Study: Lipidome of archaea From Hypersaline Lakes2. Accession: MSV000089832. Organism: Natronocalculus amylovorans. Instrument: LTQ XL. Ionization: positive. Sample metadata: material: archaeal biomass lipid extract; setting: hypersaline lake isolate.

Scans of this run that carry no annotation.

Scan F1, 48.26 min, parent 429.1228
235.0491 25
269.0541 4
336.1133 11
337.1851 3
338.2369 13
339.2126 3
355.9576 7
366.1145 7
381.0306 2
382.1212 18
383.9267 100
385.1064 21
408.9911 7
410.0356 5
410.9306 14
411.8480 27
412.9583 5
427.0058 8

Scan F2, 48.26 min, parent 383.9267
336.1756 14
338.1326 100
339.1718 20

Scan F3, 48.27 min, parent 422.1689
171.1410 6
239.0358 26
360.8412 14
362.1415 12
363.0213 9
367.8509 4
373.9407 6
374.7566 9
376.0621 28
376.9322 7
379.0562 4
385.1483 19
387.0880 9
402.8670 37
404.0974 27
405.0944 41
406.0380 5
420.0137 100

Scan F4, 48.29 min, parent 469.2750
249.0261 16
251.0031 38
283.0514 5
338.2679 9
384.0304 100
385.1330 23
422.2615 13
423.1264 6
424.8978 7
430.8112 30
432.0014 18
432.8886 18
448.9433 19
450.1030 14
451.0302 42
451.9502 10
453.0410 14
466.9800 28

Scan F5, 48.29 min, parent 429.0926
234.9668 26
269.1477 3
336.2018 11
338.1078 15
339.1634 4
355.9234 7
366.0779 7
381.0461 3
382.0836 19
383.2089 11
383.9870 100
385.0424 21
408.9651 10
409.9776 4
411.0228 14
411.8395 28
412.8601 4
426.9982 9

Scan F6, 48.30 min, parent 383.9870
336.0947 17
338.1697 100
339.1214 17

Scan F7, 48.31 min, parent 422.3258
239.0563 31
285.0334 11
317.9974 7
336.8712 6
361.0296 11
363.0048 11
374.7686 12
376.3281 12
377.1217 21
378.0360 6
386.2137 15
402.2157 11
403.1250 40
404.1880 29
405.0149 56
405.9460 9
414.3644 7
420.0007 100

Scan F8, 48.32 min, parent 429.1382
234.9458 30
268.9835 4
336.1223 14
337.1742 4
338.2419 16
339.0835 5
354.2620 3
355.9937 9
366.1331 9
381.9013 28
384.0807 100
384.9781 26
408.9024 8
409.9061 4
411.0468 17
411.9011 32
412.9528 6
426.9410 11

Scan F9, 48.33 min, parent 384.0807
336.1500 15
338.1579 100
339.1365 15

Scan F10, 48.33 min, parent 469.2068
248.9677 13
250.9635 34
338.3390 7
383.9699 100
385.0530 17
412.9799 5
420.9084 5
422.0216 10
422.8276 8
430.8633 34
431.8636 20
432.8515 12
448.9511 13
449.8977 10
450.9677 36
452.1076 12
452.9215 7
467.0227 27

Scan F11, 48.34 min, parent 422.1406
239.1025 14
335.9859 7
348.8099 8
360.8035 10
361.9491 8
362.9238 9
375.3746 8
375.9920 9
377.1158 7
384.8596 12
386.0960 6
387.0854 6
402.0541 6
402.8900 34
403.9854 27
404.9421 41
420.0351 90
422.1389 100

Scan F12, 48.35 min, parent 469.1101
249.0370 11
250.9881 26
338.2484 6
383.9939 100
385.0363 21
412.8855 5
420.8294 6
422.0722 7
423.0383 5
430.7773 39
431.8459 15
432.9798 15
448.9135 20
449.9469 12
451.0425 34
452.0471 12
453.0329 8
466.9660 24

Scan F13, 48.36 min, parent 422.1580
333.9785 100
348.1850 17
366.1856 18
375.9527 69

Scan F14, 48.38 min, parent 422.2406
234.9401 6
238.8368 29
274.9295 5
338.0778 8
341.1355 7
360.9717 19
363.0851 10
375.0060 26
376.0297 15
377.1308 14
385.0841 6
387.0862 22
402.1533 7
402.8856 51
403.9909 19
404.9559 56
405.8217 5
420.0925 100

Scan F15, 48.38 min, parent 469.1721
248.9971 19
250.9745 40
283.1159 7
338.2021 9
383.9827 100
385.0859 18
421.8756 10
422.8563 7
430.8434 51
431.8339 14
432.9438 16
434.0446 6
449.0210 22
450.0061 10
451.0241 41
452.1373 16
452.9789 14
467.0191 36

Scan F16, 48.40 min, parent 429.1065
234.9464 29
268.8356 3
336.2126 11
337.1987 3
338.2010 12
339.2639 2
356.1089 5
366.0559 9
381.2128 3
382.0706 18
383.9430 100
385.0612 18
408.8925 7
410.0022 4
411.0396 15
411.8151 25
412.9194 7
426.8971 8

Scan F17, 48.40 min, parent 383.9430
336.1647 15
338.1383 100
339.2220 15

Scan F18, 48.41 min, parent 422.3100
86.1063 37
222.9915 8
235.1364 9
239.1406 23
285.1895 6
360.9019 8
362.4062 10
363.0394 17
375.0776 24
376.1733 10
377.0413 6
380.1316 7
386.8586 8
403.0415 39
404.2525 32
405.0027 57
406.0564 8
420.0648 100

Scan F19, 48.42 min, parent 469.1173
249.0290 17
250.9728 31
272.8964 7
338.1908 6
383.9875 100
385.0088 19
412.8462 6
420.9716 5
422.3593 12
430.8330 63
432.0124 19
432.9277 17
448.9693 29
450.1747 17
451.0429 43
451.9480 17
453.0894 7
467.0744 19

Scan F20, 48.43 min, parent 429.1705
235.0053 29
336.1203 10
337.1613 3
338.2140 13
339.2064 3
356.0891 6
366.0386 7
381.2683 3
382.0585 17
383.9613 100
385.0439 17
393.0408 2
409.0473 5
410.0743 4
411.1319 17
411.9273 20
412.8661 6
426.9434 9

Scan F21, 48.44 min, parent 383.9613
336.1771 14
337.1545 5
338.1652 100
339.2818 13

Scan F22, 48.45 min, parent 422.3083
86.0969 30
239.0649 23
275.8826 8
352.8365 5
356.8670 4
361.0330 14
361.9906 6
363.0008 10
374.0323 4
374.9247 11
376.0823 11
376.9600 7
386.9599 5
402.8992 30
404.2195 13
405.0670 34
405.9852 5
420.0033 100

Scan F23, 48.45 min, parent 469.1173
248.9973 17
250.9471 27
338.1331 8
383.9771 100
385.0681 22
413.1090 5
422.1523 11
422.9920 7
430.8172 43
431.8347 20
432.9910 22
448.7707 14
449.3792 6
450.0029 16
451.0066 39
451.9778 10
453.0124 10
466.9626 23

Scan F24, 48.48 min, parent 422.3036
149.0373 7
234.9937 6
238.9969 18
359.1694 12
360.6707 13
362.1448 6
363.0504 12
369.0326 7
374.6930 17
376.1456 10
376.8983 8
384.9673 7
402.8165 35
404.1581 27
404.9053 30
406.0065 13
413.8924 6
420.0601 100

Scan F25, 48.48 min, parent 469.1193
249.0725 11
250.8384 27
282.9872 5
338.2299 6
383.9747 100
385.0636 20
408.9801 5
421.9933 6
422.8923 7
430.8745 33
431.8954 15
432.8409 15
448.9836 20
449.9098 9
450.9846 36
452.0447 12
453.0911 7
467.0720 28

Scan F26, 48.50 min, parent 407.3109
342.1599 1
360.1281 100
361.1976 29
362.1943 3
363.0648 2
370.1454 1
388.1986 2
389.0107 3
390.2133 1
391.0230 3

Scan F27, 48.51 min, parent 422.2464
167.1171 5
238.9924 16
317.1593 5
323.1105 6
336.0166 6
336.8695 10
361.1132 15
363.2426 7
374.6775 13
375.7862 16
377.1276 11
385.6905 6
401.8308 8
403.1212 45
404.2215 16
405.0745 30
405.8416 6
420.0344 100

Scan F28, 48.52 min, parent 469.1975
248.9135 12
250.9548 37
338.2405 9
383.9731 100
385.1269 22
396.7227 5
406.8890 5
421.9332 8
430.8432 32
431.7844 17
432.9148 16
448.7273 18
449.4459 8
450.2946 15
451.0749 34
452.1001 11
452.8820 7
466.9870 25

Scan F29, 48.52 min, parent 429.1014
235.0638 31
268.8339 3
336.1844 12
337.1579 4
338.1863 14
339.1754 3
356.1049 6
366.1196 11
382.0278 22
383.2498 16
384.0742 100
385.0373 18
408.8817 8
409.9496 6
411.1147 23
411.9525 24
412.9507 7
426.9035 10

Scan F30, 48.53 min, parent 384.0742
336.1916 11
338.1212 100
339.1564 17
